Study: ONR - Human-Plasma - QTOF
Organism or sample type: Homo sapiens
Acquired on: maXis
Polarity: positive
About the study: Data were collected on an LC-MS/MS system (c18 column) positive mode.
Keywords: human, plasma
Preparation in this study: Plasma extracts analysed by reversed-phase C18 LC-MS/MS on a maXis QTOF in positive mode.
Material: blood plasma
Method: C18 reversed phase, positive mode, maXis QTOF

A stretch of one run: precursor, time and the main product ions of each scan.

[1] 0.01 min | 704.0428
strong (>30%): 644.010
medium (5-30%): 602.013 645.017

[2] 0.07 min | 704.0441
strong (>30%): 644.010
medium (5-30%): 602.025 645.021
weak (<5%): 603.018 646.014

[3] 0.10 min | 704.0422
strong (>30%): 644.010
medium (5-30%): 602.022 603.021 645.009 685.975

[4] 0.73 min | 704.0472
strong (>30%): 644.013
medium (5-30%): 135.003 375.008 602.025 645.013 685.967

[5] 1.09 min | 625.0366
strong (>30%): 622.029
medium (5-30%): 540.006 623.032
weak (<5%): 477.989 558.016

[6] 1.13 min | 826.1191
strong (>30%): 188.070 622.027
medium (5-30%): 205.096 623.029
weak (<5%): 189.074 249.063

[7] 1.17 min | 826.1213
strong (>30%): 188.069 622.029
medium (5-30%): 205.096 623.030

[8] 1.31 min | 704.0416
strong (>30%): 644.011
medium (5-30%): 602.025 645.011
weak (<5%): 603.024

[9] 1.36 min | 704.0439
strong (>30%): 644.012
medium (5-30%): 602.022 603.034 645.015
weak (<5%): 582.027 622.025

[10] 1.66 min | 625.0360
strong (>30%): 622.028
medium (5-30%): 540.006 623.031
weak (<5%): 477.989 558.017

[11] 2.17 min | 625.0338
strong (>30%): 622.029
medium (5-30%): 540.006 623.031
weak (<5%): 477.988 558.018

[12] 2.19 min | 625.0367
strong (>30%): 622.028
medium (5-30%): 540.006 623.032
weak (<5%): 477.990 558.015

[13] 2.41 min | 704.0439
strong (>30%): 644.012
medium (5-30%): 602.020 645.011
weak (<5%): 685.972

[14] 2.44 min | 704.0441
strong (>30%): 644.010
medium (5-30%): 602.030 645.008
weak (<5%): 582.033 646.023

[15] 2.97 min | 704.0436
strong (>30%): 644.008
medium (5-30%): 602.023 645.015
weak (<5%): 140.065

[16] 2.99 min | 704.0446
strong (>30%): 644.011
medium (5-30%): 602.022 645.021 646.006

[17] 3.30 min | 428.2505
strong (>30%): 322.212 368.218
medium (5-30%): 110.071 277.192 323.213 324.221 369.222
weak (<5%): 156.072 304.205

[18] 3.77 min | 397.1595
strong (>30%): 397.159
medium (5-30%): 361.182
weak (<5%): 244.936

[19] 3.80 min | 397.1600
strong (>30%): 397.159
medium (5-30%): 361.182
weak (<5%): 115.960 247.936 313.206 362.184

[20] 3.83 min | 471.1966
strong (>30%): 471.197
medium (5-30%): 435.220
weak (<5%): 108.044 113.021 124.038 134.059 150.057 156.009 156.076 183.099 218.023 237.092 254.101 259.116 285.128 311.076 312.078 318.061 353.094 436.226

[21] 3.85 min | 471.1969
strong (>30%): 471.197
medium (5-30%): 156.075 353.092 435.217
weak (<5%): 108.042 149.058 156.015 218.023 254.102 299.135 311.082 436.227

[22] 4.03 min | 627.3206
strong (>30%): 624.034 627.322
medium (5-30%): 542.008 569.307 625.042
weak (<5%): 395.975 416.980 477.999 540.008 559.009

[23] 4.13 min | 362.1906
strong (>30%): 362.188
medium (5-30%): 133.086 149.019 245.077

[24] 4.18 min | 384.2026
strong (>30%): 384.202
medium (5-30%): 135.003 293.167 295.194 313.199 331.214

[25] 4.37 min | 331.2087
strong (>30%): 331.208
medium (5-30%): 227.115 255.112 329.194
weak (<5%): 97.065 117.065 174.091 178.893 179.076 187.084 191.083 198.087 199.125 210.091 212.106 213.099 227.079 229.078 229.128 238.087 240.089 241.095 243.156 256.121 266.927 273.112 283.101 301.119

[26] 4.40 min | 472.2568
strong (>30%): 472.256
medium (5-30%): 469.245
weak (<5%): 133.085 156.073 177.110 277.100 469.743 470.243

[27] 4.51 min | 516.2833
strong (>30%): 516.284
weak (<5%): 164.920 333.060 344.906 513.277 513.770

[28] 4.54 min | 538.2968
strong (>30%): 538.296
weak (<5%): 89.059 144.077 283.104 321.113 535.283 535.789

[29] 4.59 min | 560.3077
strong (>30%): 560.309
medium (5-30%): 387.220
weak (<5%): 557.299

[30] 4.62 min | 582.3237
strong (>30%): 582.323
weak (<5%): 89.059 133.081 511.130 558.013 579.306 580.316
